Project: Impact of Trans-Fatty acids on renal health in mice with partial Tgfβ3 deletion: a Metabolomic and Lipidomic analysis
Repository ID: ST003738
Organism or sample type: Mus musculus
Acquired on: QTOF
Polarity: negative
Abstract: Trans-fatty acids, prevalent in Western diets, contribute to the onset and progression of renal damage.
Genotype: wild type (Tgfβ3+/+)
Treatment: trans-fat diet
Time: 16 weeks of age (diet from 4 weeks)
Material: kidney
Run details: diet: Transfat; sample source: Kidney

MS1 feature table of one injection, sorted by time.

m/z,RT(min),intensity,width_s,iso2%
311.039,7.96,9.9e2,185,-
225.004,8.01,1.3e3,98,-
727.118,8.03,1.1e3,196,-
297.047,8.03,1.1e3,54,-
725.122,8.06,2.0e3,196,-
183.923,8.06,9.6e2,119,-
283.008,8.08,1.4e3,132,-
363.928,8.09,1.3e3,179,-
221.970,8.09,1.1e3,11,-
755.078,8.11,2.4e3,569,-
236.950,8.13,1.1e3,53,-
329.959,8.16,1.6e3,167,-
281.966,8.18,1.3e3,89,-
255.943,8.19,1.4e3,37,-
221.975,8.19,1.3e3,10,-
92.902,8.19,1.3e3,11,-
371.958,8.21,9.8e2,182,-
188.948,8.23,1.0e3,65,-
119.010,8.24,1.0e3,29,-
187.941,8.24,9.4e2,364,-
746.046,8.26,1.5e3,185,-
444.021,8.36,1.1e3,379,-
756.076,8.43,2.0e3,504,-
340.985,8.43,1.4e3,79,-
671.030,8.46,1.1e3,314,-
184.878,8.46,9.7e2,46,-
183.923,8.49,1.0e3,26,-
745.048,8.53,1.3e3,172,-
281.962,8.53,1.1e3,16,-
386.983,8.56,1.3e3,292,-
104.929,8.56,1.1e3,204,-
293.987,8.58,2.8e3,473,-
744.048,8.61,1.9e3,193,-
132.906,8.61,9.5e2,125,-
152.899,8.63,1.1e3,58,-
218.885,8.64,1.0e3,109,-
757.076,8.66,1.1e3,168,-
534.021,8.69,2.0e3,475,-
289.908,8.69,1.0e3,85,-
330.977,8.71,1.4e3,104,-
119.010,8.71,1.0e3,17,-
164.896,8.73,1.1e3,64,-
344.863,8.74,9.4e2,86,-
301.932,8.76,1.5e3,256,-
448.976,8.79,1.8e3,184,-
236.951,8.79,1.1e3,14,-
175.962,8.79,1.0e3,42,-
96.939,8.84,1.0e3,57,-
160.842,8.86,1.3e3,53,-
304.913,8.88,3.0e3,510,-
327.960,8.88,1.0e3,65,-
460.003,8.89,2.3e3,483,-
236.947,8.89,1.1e3,6,-
255.943,8.91,1.2e3,43,-
368.006,8.91,1.1e3,109,-
374.955,8.93,2.8e3,185,-
295.993,8.94,1.9e3,476,-
956.981,8.96,1.5e3,20,-
449.972,8.99,2.2e3,246,-
596.011,9.01,2.0e3,279,-
207.977,9.08,9.7e2,29,-
256.934,9.11,1.7e3,171,-
465.921,9.11,1.5e3,136,-
327.184,9.11,1.2e3,638,-
377.949,9.11,1.0e3,185,-
521.993,9.13,2.4e3,393,-
236.950,9.14,1.0e3,21,-
598.008,9.16,1.3e3,190,-
184.878,9.19,9.8e2,41,-
522.993,9.21,1.2e3,220,-
218.885,9.21,9.9e2,38,-
672.027,9.23,1.3e3,319,-
814.098,9.24,1.1e3,128,-
369.012,9.24,1.0e3,71,-
523.989,9.28,1.5e3,151,-
819.068,9.28,9.7e2,41,-
376.951,9.29,1.4e3,148,-
451.969,9.29,1.2e3,288,-
284.987,9.29,1.2e3,263,-
255.944,9.29,1.1e3,9,-
971.993,9.33,1.4e3,6,-
948.989,9.34,2.9e3,6,-
235.926,9.38,3.0e3,139,-
288.936,9.39,1.3e3,444,-
225.006,9.39,1.2e3,7,-
144.943,9.41,1.3e3,109,-
974.931,9.41,1.0e3,51,-
297.048,9.43,1.3e3,95,-
263.867,9.43,1.1e3,100,-
950.947,9.43,1.1e3,60,-
122.931,9.43,1.0e3,38,-
352.859,9.44,3.3e3,425,-
338.874,9.44,2.5e3,458,-
218.868,9.44,2.1e3,206,-
564.252,9.44,1.3e3,22,-
495.323,9.44,1.1e3,17,-
437.814,9.46,1.6e3,27,-
916.620,9.46,1.1e3,13,-
130.888,9.46,1.1e3,164,-
611.320,9.46,1.0e3,15,-
